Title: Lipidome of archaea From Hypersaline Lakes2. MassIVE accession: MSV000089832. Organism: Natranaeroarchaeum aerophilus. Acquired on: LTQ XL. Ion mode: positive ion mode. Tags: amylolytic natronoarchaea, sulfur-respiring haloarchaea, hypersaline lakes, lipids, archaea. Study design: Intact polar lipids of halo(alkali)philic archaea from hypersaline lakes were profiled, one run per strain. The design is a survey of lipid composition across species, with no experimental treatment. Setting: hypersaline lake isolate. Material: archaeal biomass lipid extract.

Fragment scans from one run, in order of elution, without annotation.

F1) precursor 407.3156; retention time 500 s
360.1318 [100]
361.1322 [27]

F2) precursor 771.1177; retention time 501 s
385.0726 [100]
753.2682 [88]
386.0901 [78]
383.9986 [62]
338.2319 [45]
339.2197 [40]
735.1724 [34]
340.2763 [21]
752.4579 [18]
583.0956 [13]
754.2368 [13]
751.1194 [11]
717.4438 [10]
677.2203 [10]
368.1931 [10]
387.0073 [9]
593.2974 [9]
736.1772 [9]
611.2953 [9]
769.0798 [9]
734.0627 [8]
716.8369 [7]
659.1834 [7]
388.0847 [7]
291.1430 [6]
426.9522 [5]
525.2294 [5]
445.0200 [5]

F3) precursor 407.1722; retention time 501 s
360.1452 [100]
361.1324 [26]

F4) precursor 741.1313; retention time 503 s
383.9685 [100]
723.2680 [92]
355.9756 [77]
705.2949 [49]
384.9352 [42]
722.4103 [38]
721.2490 [37]
338.2145 [35]
724.3184 [32]
687.3687 [29]
357.0327 [29]
581.0510 [23]
310.0666 [22]
739.2691 [16]
706.3534 [16]
682.3633 [16]
563.2361 [14]
529.2780 [12]
579.2272 [12]
704.4246 [11]
597.0047 [11]
681.3571 [11]
493.3167 [10]
311.2161 [10]
683.2996 [10]
368.9651 [10]
225.0900 [10]
406.2590 [9]

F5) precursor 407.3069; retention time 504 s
360.1445 [100]
361.1073 [26]

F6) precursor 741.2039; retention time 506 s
723.0112 [100]
384.0362 [77]
705.1426 [43]
384.9598 [36]
724.2335 [32]
356.0062 [29]
721.3138 [25]
687.2007 [20]
310.2433 [19]
739.2915 [18]
338.1896 [16]
581.2080 [13]
563.1064 [13]
681.3524 [13]
225.0739 [12]
704.2369 [11]
579.2571 [11]
339.1102 [11]
356.9692 [10]
706.1447 [10]
517.2748 [10]
663.1960 [10]
406.2062 [8]
682.3099 [8]
688.2847 [8]
291.0424 [8]
355.3096 [8]
683.2945 [7]

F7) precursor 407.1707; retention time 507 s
360.1452 [100]
361.1659 [27]
407.1761 [4]

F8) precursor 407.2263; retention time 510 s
360.1507 [100]
361.1895 [25]

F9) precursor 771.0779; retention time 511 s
385.1226 [100]
384.0778 [70]
753.2802 [60]
386.0482 [46]
752.5671 [33]
339.2391 [32]
735.1456 [32]
338.2800 [28]
751.2855 [17]
583.1750 [16]
387.0685 [14]
340.1635 [13]
754.2550 [12]
733.3003 [9]
717.2704 [9]
610.9695 [9]
734.3109 [8]
368.2316 [7]
388.2064 [7]
677.3560 [6]
694.8425 [6]
369.2664 [6]
406.2351 [6]
468.8502 [6]
695.4748 [6]
565.3560 [6]
223.1117 [5]
383.3911 [5]

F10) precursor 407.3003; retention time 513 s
360.2326 [100]
361.1680 [23]

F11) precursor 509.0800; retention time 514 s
327.0778 [100]
133.0785 [26]
221.0533 [22]
315.0927 [17]
421.3129 [13]
176.9656 [13]
328.0697 [13]
265.0346 [12]
271.0794 [11]
309.1337 [9]
465.0495 [7]
239.0541 [5]
282.9956 [5]

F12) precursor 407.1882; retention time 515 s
360.2172 [100]
361.1870 [21]

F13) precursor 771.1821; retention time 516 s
385.0461 [100]
383.9796 [63]
753.1776 [56]
386.0922 [50]
339.1081 [41]
735.2635 [27]
338.1691 [24]
340.1331 [16]
754.2922 [16]
752.0993 [15]
769.1970 [12]
387.1118 [10]
406.2177 [10]
583.0381 [8]
388.0538 [8]
368.2208 [8]
593.1513 [7]
611.1205 [7]
734.3889 [7]
711.1740 [6]
736.1566 [5]
713.2594 [5]
677.1501 [5]
751.0021 [5]
553.1755 [5]
543.2297 [5]
717.3328 [5]
223.0419 [5]

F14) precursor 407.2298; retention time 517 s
360.1231 [100]
361.1399 [28]

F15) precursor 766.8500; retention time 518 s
384.1241 [100]
338.1521 [48]

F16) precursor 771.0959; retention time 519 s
385.0805 [100]
386.0510 [59]
383.9719 [51]
339.1980 [35]
753.2250 [32]
338.2004 [26]
752.6017 [21]
735.2675 [21]
387.0681 [18]
340.1943 [15]
754.2928 [11]
751.1645 [11]
583.1000 [9]
611.1284 [8]
769.3241 [8]
564.9767 [7]
406.3020 [7]
388.1660 [6]
736.2571 [5]
734.2647 [5]
511.4025 [4]
716.4991 [4]
369.1929 [4]

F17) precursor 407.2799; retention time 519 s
360.1682 [100]
361.1259 [25]

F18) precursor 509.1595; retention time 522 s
326.9989 [100]
133.0475 [29]
328.0730 [20]
221.0269 [20]
315.0555 [18]
177.0337 [14]
465.2921 [12]
421.1969 [11]
270.9922 [8]
309.1372 [7]
316.1333 [7]
264.9957 [6]
283.0810 [5]

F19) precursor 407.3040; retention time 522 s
360.2180 [100]
361.2025 [23]

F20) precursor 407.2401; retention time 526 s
360.1782 [100]
361.1073 [23]

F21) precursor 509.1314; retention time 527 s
327.1066 [100]
133.0919 [30]
315.1208 [25]
328.1772 [21]
220.9865 [19]
177.0374 [18]
421.2282 [12]
270.9871 [11]
309.0912 [9]
465.1475 [8]
265.0635 [7]
239.0404 [6]
223.0474 [5]
283.0582 [4]
490.9582 [4]

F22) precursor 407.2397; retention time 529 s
360.1715 [100]
361.2375 [25]

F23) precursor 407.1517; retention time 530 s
360.1020 [100]
361.1622 [23]

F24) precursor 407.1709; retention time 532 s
360.1555 [100]
361.2078 [25]

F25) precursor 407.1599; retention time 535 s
360.1278 [100]
361.1721 [28]

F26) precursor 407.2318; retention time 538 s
360.1831 [100]
361.1616 [22]

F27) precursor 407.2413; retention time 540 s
360.2048 [100]
361.1963 [23]
407.2433 [4]

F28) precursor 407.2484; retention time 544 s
360.1345 [100]
361.1337 [27]

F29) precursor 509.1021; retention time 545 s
327.0856 [100]
314.9464 [42]
133.1097 [37]
221.1302 [24]
177.0487 [21]
271.0777 [20]
421.1833 [19]
328.0688 [14]
309.0834 [12]
465.2376 [12]
316.0496 [10]
265.0664 [6]
283.0869 [6]
272.1920 [4]

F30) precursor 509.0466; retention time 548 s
327.0502 [100]
315.0350 [41]
133.1275 [33]
177.0849 [30]
271.0339 [28]
220.9991 [23]
421.1486 [21]
328.0169 [14]
309.0392 [13]
316.1425 [12]
465.2176 [12]
265.0207 [9]
239.0881 [6]
466.3159 [5]
283.0937 [5]
227.0235 [5]
422.1670 [4]
